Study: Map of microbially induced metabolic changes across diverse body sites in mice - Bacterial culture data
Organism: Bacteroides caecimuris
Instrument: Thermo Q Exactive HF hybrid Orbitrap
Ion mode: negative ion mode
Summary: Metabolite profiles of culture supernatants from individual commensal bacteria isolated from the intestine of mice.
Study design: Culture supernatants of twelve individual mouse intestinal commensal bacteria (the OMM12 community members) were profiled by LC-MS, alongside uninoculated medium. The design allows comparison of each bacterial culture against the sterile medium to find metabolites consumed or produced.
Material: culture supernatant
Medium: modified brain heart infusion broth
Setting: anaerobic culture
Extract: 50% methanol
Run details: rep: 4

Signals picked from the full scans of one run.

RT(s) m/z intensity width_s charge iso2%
118 85.999 4.0e4 10 - -
118 100.940 1.5e4 2 - -
118 100.926 1.4e4 10 - -
118 117.009 6.0e4 4 - -
118 277.975 1.9e4 7 - -
118 218.948 1.7e4 4 - -
118 100.941 1.5e4 6 - -
119 117.043 7.4e4 2 - -
119 100.953 1.6e4 2 - -
119 134.865 6.1e4 23 - -
119 100.914 6.0e4 4 - -
119 527.249 4.4e4 22 1 -
119 202.035 1.4e4 13 - -
119 241.883 1.2e4 11 - -
120 100.952 7.1e4 5 1 -
120 144.955 2.2e4 29 - -
120 226.801 1.5e4 24 - -
121 277.859 6.2e4 10 1 93
121 146.927 3.2e4 4 - -
121 100.926 1.6e4 4 - -
121 73.017 1.4e4 7 - -
121 112.985 1.0e5 6 - -
121 171.831 2.8e4 19 - -
121 144.891 1.9e4 6 - -
121 75.008 1.3e4 6 - -
122 134.864 6.8e4 34 - -
122 115.897 2.2e4 7 - -
123 169.834 2.2e4 29 - -
123 169.833 4.6e4 37 - -
124 100.926 1.7e4 8 - -
124 178.940 1.4e4 11 - -
125 117.042 1.2e5 3 - -
125 167.836 6.2e4 32 - -
125 83.025 3.3e4 8 - -
125 136.862 3.2e4 24 - -
125 224.017 1.9e4 11 - -
125 281.853 1.8e4 12 - -
125 171.830 1.6e4 30 - -
125 132.867 1.2e5 23 - -
125 100.952 6.0e4 8 - -
125 185.006 5.9e4 15 1 -
125 144.066 4.9e4 15 - -
125 100.915 4.6e4 3 - -
126 117.042 1.2e5 8 - -
126 116.996 8.7e4 3 - -
126 173.962 2.7e4 52 - -
126 144.891 2.2e4 5 - -
126 139.001 6.1e4 13 - -
126 230.102 4.3e4 10 1 -
126 117.924 3.1e4 72 - -
126 100.953 3.0e4 4 - -
126 157.967 1.5e4 28 - -
126 209.066 1.3e4 19 - -
127 117.918 1.2e5 17 - -
127 116.995 1.1e5 6 - -
127 115.897 3.1e4 3 - -
127 284.931 1.8e4 17 - -
127 381.126 1.6e4 13 - -
127 247.962 1.4e4 24 - -
128 212.055 3.3e4 9 - -
128 57.975 1.2e4 6 - -
129 227.103 2.8e4 12 - -
130 115.943 3.1e4 8 - -
130 192.066 3.1e4 10 1 -
130 59.013 2.3e4 3 - -
130 357.165 1.5e4 17 - -
131 190.050 2.8e4 8 - -
131 244.027 1.8e4 9 - -
132 119.010 1.2e4 3 - -
133 226.119 5.2e4 24 - -
133 83.025 5.1e4 5 - -
133 100.952 4.8e4 4 - -
134 259.042 3.9e4 13 - -
134 365.095 1.7e4 16 - -
134 219.959 1.4e4 14 - -
134 215.001 1.4e4 47 - -
135 100.914 4.1e4 4 - -
135 117.043 3.8e4 6 - -
135 101.024 3.6e4 14 - -
135 275.993 3.1e4 13 1 -
135 146.927 2.8e4 28 - -
136 120.038 1.1e5 15 - -
136 59.013 1.0e5 14 - -
136 83.025 5.1e4 4 - -
136 100.952 4.7e4 6 - -
136 117.042 4.2e4 8 - -
136 204.050 2.7e4 18 - -
137 116.995 3.4e4 12 - -
137 239.076 2.6e4 11 1 -
137 361.160 2.1e4 14 1 -
137 259.074 2.0e4 17 - -
137 201.957 1.7e4 22 - -
137 227.091 1.7e4 15 - -
137 261.058 1.7e4 13 - -
138 325.012 4.0e4 14 1 -
138 345.129 3.3e4 13 1 -
138 100.926 1.8e4 13 - -
138 489.194 1.8e4 14 - -
138 144.955 1.5e4 11 - -
140 473.163 1.6e4 13 1 -
141 117.919 1.1e5 6 - -
141 451.181 6.8e4 12 1 -
141 467.212 6.7e4 13 1 -
141 187.021 4.8e4 23 - -
141 293.074 3.5e4 18 1 -
141 483.244 1.8e4 16 - -
141 367.110 1.6e4 15 - -
141 341.043 1.6e4 18 1 -
141 309.105 1.6e4 21 - -
141 310.103 1.4e4 16 - -
141 226.084 1.4e4 15 1 -
141 452.213 1.3e4 14 - -
141 171.040 1.3e4 14 - -
141 181.097 1.2e4 14 - -
141 100.914 4.0e4 9 - -
141 115.897 2.7e4 12 - -
141 141.019 2.1e4 10 - -
141 326.134 1.8e4 18 - -
141 119.010 1.6e4 16 - -
143 117.919 1.1e5 48 - -
143 100.926 1.3e4 3 - -
143 332.085 1.2e4 18 - -
143 100.952 3.1e4 5 - -
143 117.042 1.8e4 6 - -
143 100.926 1.5e4 7 - -
146 100.915 3.2e4 8 - -
148 115.944 2.4e4 17 - -
148 100.926 1.5e4 7 - -
149 343.149 6.0e4 21 1 -
152 83.025 6.4e4 19 - -
152 100.914 3.3e4 10 - -
152 129.019 1.3e4 8 - -
154 127.039 1.4e4 13 - -
154 100.926 1.4e4 4 - -
156 116.995 1.3e4 25 - -
156 202.107 6.6e4 14 1 -
156 191.057 1.3e4 4 - -
157 234.819 1.8e4 27 - -
158 166.053 3.1e4 17 - -
158 100.926 1.6e4 8 - -
159 69.009 1.4e4 5 - -
159 99.008 3.1e4 8 - -
160 192.066 9.7e4 20 - -
160 88.040 7.2e4 14 - -
161 312.835 4.6e4 34 - -
162 146.927 1.8e4 19 - -
163 229.118 1.3e4 19 - -
165 190.017 1.0e5 6 1 -
166 83.025 6.1e4 6 - -
166 112.040 2.5e4 14 - -
168 328.808 1.3e4 33 - -
168 260.103 1.3e4 23 - -
171 197.056 8.4e4 8 1 -
171 176.038 9.4e4 14 1 -
171 318.736 4.5e4 36 - -
171 157.872 2.0e4 23 - -
171 100.926 1.7e4 28 - -
172 216.087 2.2e4 14 1 -
172 178.880 1.6e4 25 - -
172 244.027 1.5e4 5 - -
172 157.871 1.4e4 21 - -
174 198.022 3.3e4 10 - -
174 190.011 1.3e4 11 - -
174 259.074 1.2e5 20 - -
174 197.056 8.5e4 8 - -
174 132.867 7.8e4 45 - -
174 117.055 5.4e4 32 - -
174 155.873 5.2e4 26 - -
174 161.045 3.0e4 16 - -
174 313.048 2.2e4 11 - -
174 221.949 2.0e4 15 - -
174 244.027 1.8e4 8 1 -
174 247.808 1.7e4 27 - -
174 291.082 1.7e4 17 - -
174 153.868 1.6e4 14 - -
174 184.043 1.3e4 13 - -
177 116.035 3.7e4 13 - -
178 260.078 1.4e4 20 - -
178 472.101 1.2e4 12 - -
179 188.056 6.4e4 15 - -
179 244.075 3.3e4 22 1 -
179 57.975 1.9e4 50 - -
179 173.925 1.5e4 51 - -
181 366.092 1.9e4 11 - -
183 146.927 1.6e4 5 - -
184 231.043 1.9e4 16 - -
184 182.045 1.2e4 16 - -
185 363.103 1.7e4 16 - -
186 370.973 2.0e4 19 1 -
187 89.008 1.3e4 8 - -
188 291.070 1.5e4 17 - -
190 89.040 2.2e4 3 - -
190 89.008 3.3e4 4 - -
191 138.019 2.6e4 7 - -
192 117.055 1.1e5 7 1 -
192 89.040 6.8e4 3 - -
192 471.171 6.2e4 13 1 -
192 312.119 3.4e4 6 1 -
192 160.061 2.0e4 12 - -
192 186.954 1.3e4 3 - -
193 89.008 9.2e4 3 - -
193 342.986 2.9e4 13 1 -
193 295.090 2.0e4 9 - -
193 257.982 1.4e4 11 - -
193 375.139 1.3e4 15 - -
193 84.990 4.7e4 6 - -
193 124.001 4.6e4 5 - -
193 188.092 3.0e4 7 - -
193 334.100 2.6e4 6 - -
193 145.931 1.8e4 38 - -
193 89.031 1.5e4 3 - -
194 129.016 1.1e5 5 - -
194 169.025 5.7e4 5 - -
194 100.926 3.8e4 7 - -
194 196.022 3.0e4 30 - -
194 89.039 2.9e4 3 1 -
194 172.985 2.2e4 32 - -
194 191.007 1.8e4 5 - -
194 339.116 1.8e4 9 - -
194 136.051 1.7e4 5 - -
194 190.949 1.7e4 3 - -
194 115.003 1.4e4 10 - -
194 110.024 1.3e4 17 - -
194 151.996 1.3e4 5 - -
194 125.024 1.3e4 9 - -
195 89.040 1.2e5 3 1 -
195 135.894 8.4e4 15 1 -
195 110.035 4.4e4 7 - -
195 311.048 3.2e4 17 1 -
195 89.031 1.9e4 3 - -
195 139.944 6.5e4 36 - -
195 189.952 2.3e4 18 - -
195 319.077 1.8e4 9 - -
195 251.920 1.6e4 21 - -
196 89.008 1.2e5 5 - -
196 144.890 1.8e4 7 - -
196 89.040 1.1e5 5 - -
196 117.919 9.2e4 8 - -
196 189.949 8.6e4 18 1 -
196 234.819 6.9e4 8 - -
196 118.022 5.4e4 19 - -
196 214.107 4.5e4 7 1 -
196 244.847 4.5e4 11 - -
196 361.087 4.2e4 23 1 -
196 201.858 3.9e4 12 - -
196 89.039 3.4e4 3 - -
196 186.954 3.1e4 5 - -
196 194.905 2.9e4 27 - -
196 115.897 2.2e4 8 - -
196 89.017 1.9e4 3 - -
196 198.863 1.7e4 12 - -
196 442.911 1.7e4 5 - -
196 303.118 1.7e4 23 - -
196 235.819 1.3e4 8 - -
197 144.959 1.0e5 17 - -
197 184.934 3.3e4 81 - -
197 128.928 2.6e4 15 - -
197 190.947 2.2e4 17 - -
197 182.988 2.2e4 4 - -
197 137.891 2.2e4 17 - -
197 236.816 2.0e4 8 - -
197 181.939 1.9e4 18 - -
198 91.028 1.1e5 43 - -
198 68.014 1.1e5 53 - -
198 89.040 9.3e4 3 - -
198 73.029 5.8e4 14 - -
198 312.835 3.9e4 16 1 -
198 229.032 2.6e4 26 - -
198 469.155 2.2e4 8 1 -
198 190.964 1.5e4 17 - -
198 256.936 3.0e4 29 - -
198 309.108 2.0e4 12 - -
198 89.029 1.8e4 7 - -
198 297.732 1.4e4 13 - -
199 100.952 5.2e4 8 1 -
199 186.954 3.5e4 5 - -
200 261.063 2.0e4 10 - -
200 293.074 1.6e4 8 - -
200 230.102 3.7e4 8 - -
200 89.017 1.6e4 7 - -
200 353.134 1.6e4 10 - -
200 250.107 1.6e4 8 - -
201 455.140 2.5e4 8 1 -
201 146.927 2.1e4 15 - -
201 337.100 1.8e4 12 - -
202 310.103 1.9e4 12 - -
202 279.058 1.7e4 10 - -
202 356.861 1.4e4 17 - -
202 144.955 1.4e4 8 - -
202 100.914 5.6e4 7 - -
202 204.050 3.7e4 7 - -
202 323.084 2.1e4 11 - -
202 263.102 1.6e4 10 - -
202 243.043 1.3e4 7 - -
202 184.937 1.3e4 20 - -
202 325.139 1.2e4 14 - -
204 246.846 2.0e4 28 - -
204 229.118 1.4e4 8 - -
204 318.069 1.4e4 9 - -
204 100.952 4.7e4 7 - -
204 244.849 2.3e4 24 - -
204 115.943 2.0e4 14 - -
204 144.955 1.5e4 24 - -
205 89.018 2.3e4 5 - -
206 373.106 3.1e4 15 - -
206 202.040 1.9e4 30 - -
206 298.941 9.3e4 26 - -
206 89.008 9.3e4 5 - -
206 250.071 2.0e4 7 - -
206 325.100 1.5e4 9 - -
206 118.926 1.2e4 12 - -
207 89.029 2.1e4 9 - -
208 89.040 1.0e5 2 - -
208 243.097 6.0e4 7 1 -
208 217.011 3.5e4 31 - -
208 109.999 3.4e4 5 - -
208 121.981 3.0e4 5 - -
208 89.018 2.0e4 6 - -
208 249.807 2.0e4 5 - -
208 180.878 1.5e4 5 - -
208 115.897 1.4e4 20 - -
208 231.966 1.4e4 29 - -
208 298.103 1.3e4 9 - -
208 100.952 3.9e4 5 - -
208 157.025 2.3e4 8 - -
208 226.799 1.5e4 8 - -
209 329.134 5.7e4 10 1 -
209 212.055 3.2e4 7 - -
209 89.017 2.2e4 4 - -
209 287.745 1.6e4 9 - -
209 289.742 1.5e4 8 - -
210 89.039 1.0e5 2 - -
210 149.027 9.2e4 53 - -
210 226.829 7.4e4 10 - -
210 224.802 6.0e4 9 - -
210 318.736 5.3e4 10 - -
210 249.807 3.1e4 4 - -
210 213.888 2.3e4 35 - -
210 89.019 2.1e4 3 - -
210 226.801 1.7e4 8 - -
210 118.926 1.3e4 6 - -
210 351.079 1.3e4 5 - -
210 316.737 1.2e5 10 - -
210 247.808 5.5e4 9 - -
210 187.021 1.8e4 28 - -
210 89.030 1.4e4 5 - -
210 158.045 1.3e4 9 - -
211 266.063 3.4e4 7 - -
212 89.040 1.1e5 4 - -
212 89.008 6.7e4 3 - -
212 89.008 3.6e4 3 - -
212 89.030 2.4e4 7 - -
212 89.019 2.1e4 10 - -
212 89.031 1.6e4 7 - -
212 144.045 1.3e4 7 - -
212 216.087 2.3e4 8 - -
212 89.031 1.9e4 15 - -
212 189.033 1.7e4 9 - -
213 98.949 4.1e4 6 - -
213 160.061 3.6e4 7 - -
213 59.996 3.4e4 6 - -
213 90.028 1.6e4 11 - -
213 330.165 1.4e4 10 - -
214 89.009 7.8e4 3 - -
214 89.006 1.8e4 6 - -
214 274.118 1.2e4 9 - -
214 89.040 9.0e4 3 - -
214 117.928 6.3e4 22 1 -
214 87.008 4.9e4 54 - -
214 240.134 4.5e4 13 1 -
215 96.960 8.2e4 7 - -
215 124.954 4.7e4 7 - -
215 89.018 2.6e4 3 - -
215 100.915 2.6e4 5 - -
215 100.952 2.6e4 5 - -
216 89.040 1.1e5 9 - -
216 89.017 1.7e4 5 - -
216 346.103 1.4e4 9 - -
216 115.943 1.4e4 7 - -
216 243.080 1.2e4 13 - -
216 129.019 7.1e4 6 - -
216 89.020 1.5e4 9 - -
217 113.024 5.1e4 27 - -
217 174.076 3.5e4 8 - -
217 220.064 2.5e4 6 - -
218 89.030 1.6e4 5 - -
218 255.071 1.4e4 19 - -
218 89.040 5.5e4 3 - -
218 217.029 4.3e4 53 - -
218 173.045 1.6e4 7 - -
218 89.031 1.6e4 11 - -
218 265.074 1.4e4 25 - -
219 102.019 5.6e4 15 - -
219 89.006 1.8e4 3 - -
220 229.951 7.4e4 68 - -
220 107.025 4.1e4 5 - -
220 174.040 3.2e4 7 - -
220 263.123 2.3e4 7 - -
220 146.927 1.9e4 11 - -
220 89.019 1.8e4 13 - -
